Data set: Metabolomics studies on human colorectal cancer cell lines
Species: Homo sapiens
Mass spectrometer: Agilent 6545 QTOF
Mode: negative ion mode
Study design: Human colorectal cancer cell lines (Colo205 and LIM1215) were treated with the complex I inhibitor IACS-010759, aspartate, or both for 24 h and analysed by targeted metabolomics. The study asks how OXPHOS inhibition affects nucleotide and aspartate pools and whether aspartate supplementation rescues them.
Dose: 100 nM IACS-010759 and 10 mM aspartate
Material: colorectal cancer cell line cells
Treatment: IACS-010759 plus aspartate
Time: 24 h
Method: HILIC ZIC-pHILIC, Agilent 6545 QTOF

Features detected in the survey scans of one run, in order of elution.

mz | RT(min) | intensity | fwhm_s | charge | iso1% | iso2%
334.062 | 18.59 | 2.2e3 | 19 | - | - | -
333.078 | 18.60 | 7.6e3 | 11 | - | - | -
199.954 | 18.60 | 2.1e3 | 57 | - | - | -
560.899 | 18.62 | 6.0e3 | 16 | - | - | -
445.050 | 18.64 | 2.0e3 | 16 | - | - | -
135.033 | 18.65 | 7.5e3 | 21 | - | - | -
238.981 | 18.65 | 3.3e3 | 5 | - | - | -
289.032 | 18.65 | 2.8e3 | 14 | - | - | -
72.018 | 18.66 | 3.3e3 | 14 | - | - | -
117.009 | 18.67 | 2.7e3 | 22 | - | - | -
236.987 | 18.71 | 9.3e3 | 22 | 1 | 10 | -
72.994 | 18.71 | 4.3e3 | 18 | - | - | -
159.010 | 18.71 | 2.0e3 | 18 | - | - | -
136.985 | 18.72 | 3.1e3 | 20 | - | - | -
257.924 | 18.73 | 2.2e3 | 23 | - | - | -
1054.011 | 18.74 | 6.9e3 | 21 | 1 | 32 | -
237.005 | 18.75 | 5.4e3 | 22 | - | - | -
294.922 | 18.75 | 3.9e3 | 39 | - | - | -
163.025 | 18.75 | 3.3e3 | 22 | - | - | -
235.991 | 18.75 | 2.8e3 | 20 | - | - | -
400.890 | 18.75 | 2.6e3 | 14 | - | - | -
314.964 | 18.76 | 2.3e3 | 22 | - | - | -
87.009 | 18.77 | 5.2e3 | 20 | - | - | -
154.995 | 18.78 | 6.9e3 | 22 | - | - | -
155.011 | 18.78 | 3.7e3 | 20 | - | - | -
87.021 | 18.81 | 3.0e3 | 20 | - | - | -
402.993 | 18.84 | 6.1e3 | 21 | - | - | -
337.925 | 18.84 | 4.0e3 | 95 | - | - | -
403.016 | 18.87 | 3.4e3 | 22 | - | - | -
587.028 | 18.89 | 3.2e3 | 20 | 1 | 26 | -
400.889 | 18.89 | 2.6e3 | 12 | - | - | -
241.011 | 18.89 | 2.1e3 | 16 | - | - | -
234.925 | 18.93 | 3.5e3 | 7 | - | - | -
257.925 | 18.93 | 2.7e3 | 7 | - | - | -
339.924 | 18.93 | 2.3e3 | 83 | - | - | -
609.008 | 18.93 | 2.3e3 | 20 | - | - | -
115.934 | 18.93 | 2.2e3 | 90 | - | - | -
272.019 | 18.94 | 2.0e3 | 20 | - | - | -
271.999 | 18.95 | 4.0e3 | 20 | - | - | -
566.048 | 18.95 | 2.9e3 | 22 | 1 | 39 | -
239.158 | 18.98 | 2.0e3 | 61 | - | - | -
331.001 | 18.99 | 2.2e3 | 21 | - | - | -
120.053 | 19.00 | 4.3e3 | 20 | - | - | -
241.964 | 19.00 | 2.6e3 | 44 | - | - | -
444.995 | 19.00 | 2.2e3 | 13 | - | - | -
257.930 | 19.04 | 2.3e3 | 17 | - | - | -
86.012 | 19.05 | 3.8e3 | 203 | - | - | -
258.940 | 19.07 | 5.2e3 | 222 | - | - | -
238.996 | 19.09 | 2.5e3 | 26 | - | - | -
144.975 | 19.10 | 2.5e3 | 30 | - | - | -
560.897 | 19.11 | 6.1e3 | 6 | - | - | -
362.050 | 19.11 | 5.9e3 | 21 | 1 | 17 | -
189.050 | 19.11 | 3.8e3 | 22 | - | - | -
100.986 | 19.11 | 2.6e3 | 47 | - | - | -
281.003 | 19.11 | 2.5e3 | 18 | - | - | -
189.068 | 19.11 | 2.1e3 | 15 | - | - | -
242.979 | 19.11 | 2.0e3 | 108 | - | - | -
261.016 | 19.12 | 2.2e3 | 13 | - | - | -
306.096 | 19.13 | 3.6e3 | 43 | - | - | -
234.924 | 19.15 | 5.6e3 | 31 | - | - | -
362.071 | 19.15 | 2.6e3 | 18 | - | - | -
120.053 | 19.17 | 3.8e3 | 6 | - | - | -
230.986 | 19.18 | 4.6e3 | 289 | - | - | -
231.004 | 19.18 | 2.3e3 | 66 | - | - | -
350.869 | 19.18 | 2.0e3 | 45 | - | - | -
233.019 | 19.19 | 2.3e3 | 14 | - | - | -
422.076 | 19.19 | 2.0e3 | 7 | - | - | -
310.922 | 19.20 | 2.3e3 | 9 | - | - | -
259.921 | 19.20 | 2.2e3 | 26 | - | - | -
292.911 | 19.21 | 4.5e3 | 34 | 1 | 28 | -
293.890 | 19.21 | 2.4e3 | 32 | - | - | -
275.088 | 19.21 | 2.4e3 | 20 | - | - | -
233.924 | 19.22 | 7.4e3 | 37 | - | - | -
233.942 | 19.22 | 3.5e3 | 41 | - | - | -
310.901 | 19.24 | 5.2e3 | 36 | - | - | -
370.868 | 19.24 | 2.2e3 | 30 | - | - | -
257.931 | 19.24 | 2.1e3 | 5 | - | - | -
156.959 | 19.25 | 3.8e3 | 7 | - | - | -
444.996 | 19.25 | 2.1e3 | 7 | - | - | -
234.022 | 19.25 | 2.0e3 | 34 | - | - | -
156.946 | 19.26 | 6.8e3 | 45 | - | - | -
425.079 | 19.26 | 3.8e3 | 20 | - | - | -
241.966 | 19.26 | 2.3e3 | 11 | - | - | -
440.130 | 19.26 | 2.3e3 | 21 | - | - | -
313.951 | 19.26 | 2.2e3 | 28 | - | - | -
418.074 | 19.26 | 2.1e3 | 64 | - | - | -
336.898 | 19.27 | 3.8e3 | 63 | - | - | -
115.921 | 19.27 | 3.3e3 | 134 | - | - | -
417.095 | 19.28 | 3.9e3 | 12 | - | - | -
260.021 | 19.28 | 3.6e3 | 21 | - | - | -
137.936 | 19.28 | 2.5e3 | 36 | - | - | -
425.103 | 19.28 | 2.2e3 | 16 | - | - | -
155.962 | 19.29 | 4.9e3 | 41 | - | - | -
120.053 | 19.29 | 4.4e3 | 9 | - | - | -
194.939 | 19.29 | 3.5e3 | 55 | - | - | -
197.975 | 19.29 | 2.1e3 | 44 | - | - | -
292.891 | 19.30 | 8.4e3 | 34 | - | - | -
194.906 | 19.30 | 2.6e3 | 33 | - | - | -
562.898 | 19.31 | 3.4e3 | 10 | - | - | -
391.907 | 19.31 | 2.4e3 | 28 | - | - | -
310.875 | 19.31 | 2.1e3 | 74 | - | - | -
402.009 | 19.31 | 2.1e3 | 18 | - | - | -
155.947 | 19.33 | 9.9e3 | 41 | - | - | -
313.930 | 19.33 | 4.7e3 | 29 | - | - | -
221.059 | 19.33 | 3.0e3 | 24 | - | - | -
136.951 | 19.34 | 9.9e3 | 45 | - | - | -
281.002 | 19.35 | 2.8e3 | 101 | - | - | -
196.903 | 19.35 | 2.1e3 | 32 | - | - | -
160.963 | 19.35 | 2.0e3 | 24 | - | - | -
190.014 | 19.36 | 4.2e3 | 45 | - | - | -
423.066 | 19.36 | 2.5e3 | 28 | - | - | -
331.000 | 19.36 | 2.3e3 | 28 | - | - | -
173.974 | 19.37 | 7.5e3 | 42 | - | - | -
422.067 | 19.37 | 3.9e3 | 25 | - | - | -
234.922 | 19.38 | 4.9e3 | 11 | - | - | -
214.913 | 19.38 | 2.7e3 | 32 | - | - | -
302.927 | 19.38 | 2.4e3 | 64 | - | - | -
417.094 | 19.40 | 4.0e3 | 11 | - | - | -
197.958 | 19.42 | 4.8e3 | 56 | - | - | -
234.004 | 19.43 | 3.7e3 | 70 | - | - | -
371.559 | 19.43 | 2.9e3 | 18 | - | - | -
371.538 | 19.44 | 5.3e3 | 20 | - | - | -
336.920 | 19.44 | 2.0e3 | 12 | - | - | -
190.031 | 19.45 | 2.7e3 | 74 | - | - | -
299.010 | 19.45 | 2.7e3 | 27 | - | - | -
325.183 | 19.45 | 2.2e3 | 38 | - | - | -
170.996 | 19.45 | 2.1e3 | 48 | - | - | -
744.080 | 19.46 | 4.2e3 | 20 | - | - | -
146.025 | 19.47 | 3.3e3 | 67 | - | - | -
137.987 | 19.47 | 2.6e3 | 30 | - | - | -
416.087 | 19.47 | 2.3e3 | 75 | - | - | -
372.037 | 19.47 | 2.1e3 | 7 | - | - | -
316.998 | 19.49 | 2.4e3 | 34 | - | - | -
118.051 | 19.52 | 2.8e3 | 34 | - | - | -
234.022 | 19.52 | 2.4e3 | 39 | - | - | -
444.997 | 19.52 | 2.4e3 | 9 | - | - | -
132.030 | 19.52 | 2.3e3 | 20 | - | - | -
603.987 | 19.53 | 2.1e3 | 5 | - | - | -
61.999 | 19.54 | 8.7e3 | 38 | - | - | -
221.029 | 19.54 | 8.2e3 | 32 | - | - | -
239.041 | 19.54 | 7.0e3 | 32 | - | - | -
352.097 | 19.55 | 3.3e3 | 25 | - | - | -
72.994 | 19.55 | 2.1e3 | 33 | - | - | -
239.140 | 19.56 | 5.3e3 | 45 | 1 | 18 | -
177.040 | 19.56 | 4.9e3 | 28 | - | - | -
298.988 | 19.56 | 3.9e3 | 27 | - | - | -
177.056 | 19.56 | 2.9e3 | 25 | - | - | -
239.158 | 19.56 | 2.9e3 | 54 | - | - | -
93.046 | 19.56 | 2.6e3 | 16 | - | - | -
267.160 | 19.56 | 2.1e3 | 30 | - | - | -
238.978 | 19.57 | 4.9e3 | 66 | - | - | -
241.029 | 19.58 | 5.3e3 | 24 | - | - | -
120.053 | 19.58 | 3.7e3 | 9 | - | - | -
147.030 | 19.58 | 2.6e3 | 22 | - | - | -
284.030 | 19.58 | 2.2e3 | 10 | - | - | -
146.041 | 19.58 | 2.0e3 | 57 | - | - | -
242.070 | 19.58 | 2.0e3 | 20 | - | - | -
125.038 | 19.60 | 1.0e4 | 28 | - | - | -
241.051 | 19.60 | 4.2e3 | 24 | - | - | -
361.028 | 19.60 | 2.8e3 | 22 | - | - | -
311.167 | 19.60 | 2.0e3 | 49 | - | - | -
223.045 | 19.61 | 7.0e3 | 25 | - | - | -
117.033 | 19.61 | 7.0e3 | 26 | - | - | -
201.055 | 19.61 | 6.8e3 | 26 | - | - | -
97.030 | 19.61 | 6.8e3 | 25 | - | - | -
223.064 | 19.61 | 3.7e3 | 30 | - | - | -
144.045 | 19.61 | 2.6e3 | 27 | - | - | -
101.025 | 19.62 | 6.9e3 | 26 | - | - | -
88.013 | 19.62 | 3.1e3 | 26 | - | - | -
284.032 | 19.62 | 2.9e3 | 20 | - | - | -
215.050 | 19.62 | 2.7e3 | 29 | - | - | -
162.049 | 19.63 | 7.4e3 | 26 | - | - | -
85.030 | 19.63 | 7.1e3 | 26 | - | - | -
141.034 | 19.63 | 5.8e3 | 26 | - | - | -
282.033 | 19.63 | 5.5e3 | 20 | - | - | -
101.037 | 19.63 | 3.7e3 | 25 | - | - | -
85.041 | 19.63 | 3.5e3 | 30 | - | - | -
159.045 | 19.63 | 3.5e3 | 28 | - | - | -
305.068 | 19.63 | 3.1e3 | 16 | - | - | -
131.007 | 19.63 | 2.6e3 | 41 | - | - | -
594.959 | 19.63 | 2.2e3 | 126 | - | - | -
97.042 | 19.64 | 3.2e3 | 25 | - | - | -
338.065 | 19.64 | 2.7e3 | 20 | - | - | -
612.144 | 19.64 | 2.0e3 | 20 | - | - | -
361.006 | 19.65 | 4.6e3 | 22 | - | - | -
162.065 | 19.65 | 3.6e3 | 26 | - | - | -
366.108 | 19.65 | 2.7e3 | 18 | - | - | -
289.067 | 19.65 | 2.1e3 | 16 | - | - | -
360.143 | 19.66 | 9.2e3 | 22 | - | - | -
367.126 | 19.66 | 4.8e3 | 12 | 1 | 22 | -
71.024 | 19.66 | 3.9e3 | 25 | - | - | -
71.014 | 19.67 | 8.0e3 | 27 | - | - | -
159.030 | 19.67 | 6.7e3 | 26 | - | - | -
417.093 | 19.67 | 3.8e3 | 5 | - | - | -
205.052 | 19.69 | 1.0e4 | 25 | 1 | 12 | -
367.104 | 19.69 | 9.6e3 | 17 | 1 | 21 | -
283.048 | 19.69 | 9.5e3 | 22 | - | - | -
611.142 | 19.70 | 7.0e3 | 20 | - | - | -
560.898 | 19.70 | 4.6e3 | 6 | - | - | -
205.069 | 19.70 | 4.3e3 | 31 | - | - | -
